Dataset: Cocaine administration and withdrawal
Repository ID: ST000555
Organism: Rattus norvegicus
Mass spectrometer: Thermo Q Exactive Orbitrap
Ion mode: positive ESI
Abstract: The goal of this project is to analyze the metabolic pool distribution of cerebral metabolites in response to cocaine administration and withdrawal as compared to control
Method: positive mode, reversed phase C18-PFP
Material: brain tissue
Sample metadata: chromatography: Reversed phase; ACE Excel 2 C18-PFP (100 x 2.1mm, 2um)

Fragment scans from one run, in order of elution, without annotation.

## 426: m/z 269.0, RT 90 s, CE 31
| m/z | rel. int. |
|---|---|
| 137.2 | 999 |

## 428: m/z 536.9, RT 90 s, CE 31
| m/z | rel. int. |
|---|---|
| 268.9 | 999 |
| 401.2 | 23 |
| 404.9 | 15 |

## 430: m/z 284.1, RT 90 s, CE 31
| m/z | rel. int. |
|---|---|
| 152.1 | 999 |

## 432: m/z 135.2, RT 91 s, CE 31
| m/z | rel. int. |
|---|---|
| 89.1 | 999 |

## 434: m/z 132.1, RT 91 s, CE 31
| m/z | rel. int. |
|---|---|
| 86.1 | 999 |

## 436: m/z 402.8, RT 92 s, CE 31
| m/z | rel. int. |
|---|---|
| 253.2 | 14 |
| 254.1 | 14 |
| 257.2 | 39 |
| 268.1 | 17 |
| 271.0 | 999 |
| 272.1 | 42 |
| 312.1 | 21 |
| 313.2 | 12 |
| 314.2 | 24 |
| 316.2 | 20 |
| 329.2 | 123 |
| 330.2 | 21 |
| 341.1 | 17 |
| 343.3 | 11 |
| 358.0 | 15 |
| 374.3 | 11 |
| 384.1 | 21 |
| 385.0 | 124 |
| 386.1 | 24 |
| 393.0 | 21 |
| 393.9 | 11 |

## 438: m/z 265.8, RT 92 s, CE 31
| m/z | rel. int. |
|---|---|
| 122.2 | 28 |
| 131.2 | 82 |
| 132.2 | 90 |
| 135.2 | 61 |
| 150.1 | 36 |
| 152.2 | 27 |
| 176.1 | 116 |
| 180.2 | 136 |
| 190.1 | 74 |
| 191.0 | 999 |
| 192.1 | 120 |
| 219.1 | 108 |
| 220.1 | 116 |
| 221.2 | 34 |
| 232.8 | 42 |
| 234.0 | 154 |
| 237.0 | 65 |
| 238.0 | 42 |
| 247.1 | 132 |
| 248.1 | 99 |
| 251.1 | 130 |
| 257.6 | 66 |

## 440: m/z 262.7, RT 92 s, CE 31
| m/z | rel. int. |
|---|---|
| 85.1 | 205 |
| 131.1 | 550 |
| 162.1 | 214 |
| 173.0 | 541 |
| 178.2 | 212 |
| 187.0 | 525 |
| 188.9 | 816 |
| 204.1 | 615 |
| 205.3 | 440 |
| 206.1 | 251 |
| 216.0 | 857 |
| 217.2 | 497 |
| 219.2 | 463 |
| 220.2 | 167 |
| 221.3 | 243 |
| 231.0 | 999 |
| 234.3 | 439 |
| 236.1 | 225 |
| 244.1 | 400 |
| 245.1 | 944 |
| 252.9 | 391 |
| 254.2 | 169 |

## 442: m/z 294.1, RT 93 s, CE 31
| m/z | rel. int. |
|---|---|
| 248.2 | 16 |
| 276.2 | 999 |

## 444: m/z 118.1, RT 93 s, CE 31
| m/z | rel. int. |
|---|---|
| 72.1 | 999 |
| 100.1 | 11 |

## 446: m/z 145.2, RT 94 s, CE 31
| m/z | rel. int. |
|---|---|
| 85.1 | 999 |
| 86.2 | 68 |
| 99.2 | 33 |
| 103.1 | 49 |
| 126.2 | 13 |
| 127.1 | 473 |

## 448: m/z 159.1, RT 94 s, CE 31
| m/z | rel. int. |
|---|---|
| 99.2 | 999 |
| 100.1 | 621 |
| 117.2 | 106 |
| 141.0 | 193 |

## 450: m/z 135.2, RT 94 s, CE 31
| m/z | rel. int. |
|---|---|
| 89.1 | 999 |
| 107.1 | 11 |

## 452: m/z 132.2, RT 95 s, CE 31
| m/z | rel. int. |
|---|---|
| 86.1 | 999 |

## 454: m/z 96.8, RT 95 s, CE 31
| m/z | rel. int. |
|---|---|
| 55.1 | 563 |
| 65.2 | 26 |
| 68.2 | 26 |
| 69.2 | 999 |
| 70.4 | 75 |
| 79.1 | 531 |
| 80.1 | 21 |
| 88.2 | 98 |

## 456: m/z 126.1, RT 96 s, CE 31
| m/z | rel. int. |
|---|---|
| 109.1 | 999 |

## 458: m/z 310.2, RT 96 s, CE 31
| m/z | rel. int. |
|---|---|
| 98.1 | 40 |
| 116.2 | 96 |
| 126.0 | 157 |
| 167.2 | 31 |
| 195.0 | 291 |
| 213.2 | 999 |
| 214.2 | 17 |
| 292.2 | 14 |

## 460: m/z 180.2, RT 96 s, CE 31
| m/z | rel. int. |
|---|---|
| 105.1 | 24 |
| 110.2 | 193 |
| 121.3 | 20 |
| 125.1 | 20 |
| 132.1 | 27 |
| 133.1 | 423 |
| 134.1 | 531 |
| 135.1 | 355 |
| 136.4 | 86 |
| 137.1 | 874 |
| 138.2 | 359 |
| 145.1 | 29 |
| 148.2 | 19 |
| 151.0 | 74 |
| 152.2 | 198 |
| 153.2 | 46 |
| 161.0 | 78 |
| 162.1 | 571 |
| 163.1 | 999 |
| 164.1 | 50 |
| 165.1 | 101 |
| 180.2 | 552 |

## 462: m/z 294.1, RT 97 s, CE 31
| m/z | rel. int. |
|---|---|
| 276.2 | 999 |

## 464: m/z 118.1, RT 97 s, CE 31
| m/z | rel. int. |
|---|---|
| 72.2 | 999 |

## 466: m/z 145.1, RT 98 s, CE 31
| m/z | rel. int. |
|---|---|
| 85.1 | 999 |
| 86.1 | 67 |
| 99.0 | 30 |
| 103.2 | 55 |
| 127.1 | 498 |

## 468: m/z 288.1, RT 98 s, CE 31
| m/z | rel. int. |
|---|---|
| 270.2 | 999 |

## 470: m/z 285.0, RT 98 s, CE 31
| m/z | rel. int. |
|---|---|
| 153.2 | 999 |

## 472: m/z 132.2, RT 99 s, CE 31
| m/z | rel. int. |
|---|---|
| 86.1 | 999 |
| 114.1 | 24 |

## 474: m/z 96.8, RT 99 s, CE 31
| m/z | rel. int. |
|---|---|
| 55.4 | 60 |
| 67.3 | 68 |
| 68.1 | 29 |
| 69.1 | 999 |
| 79.1 | 420 |

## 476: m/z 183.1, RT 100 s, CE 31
| m/z | rel. int. |
|---|---|
| 105.1 | 12 |
| 126.0 | 47 |
| 134.1 | 25 |
| 135.2 | 36 |
| 136.1 | 20 |
| 140.2 | 13 |
| 152.1 | 20 |
| 155.1 | 999 |
| 156.0 | 71 |
| 164.1 | 14 |
| 165.1 | 40 |
| 166.1 | 13 |
| 182.9 | 20 |

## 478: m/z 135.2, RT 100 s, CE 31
| m/z | rel. int. |
|---|---|
| 89.2 | 999 |
| 93.2 | 10 |
| 107.2 | 30 |
| 117.1 | 11 |

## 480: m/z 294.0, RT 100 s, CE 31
| m/z | rel. int. |
|---|---|
| 183.3 | 16 |
| 188.1 | 12 |
| 210.2 | 87 |
| 247.1 | 18 |
| 248.1 | 10 |
| 251.1 | 17 |
| 275.1 | 68 |
| 276.1 | 999 |

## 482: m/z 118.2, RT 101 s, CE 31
| m/z | rel. int. |
|---|---|
| 72.1 | 999 |

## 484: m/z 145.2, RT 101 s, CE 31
| m/z | rel. int. |
|---|---|
| 85.1 | 999 |
| 86.1 | 68 |
| 98.2 | 14 |
| 99.2 | 27 |
| 103.1 | 47 |
| 127.1 | 451 |
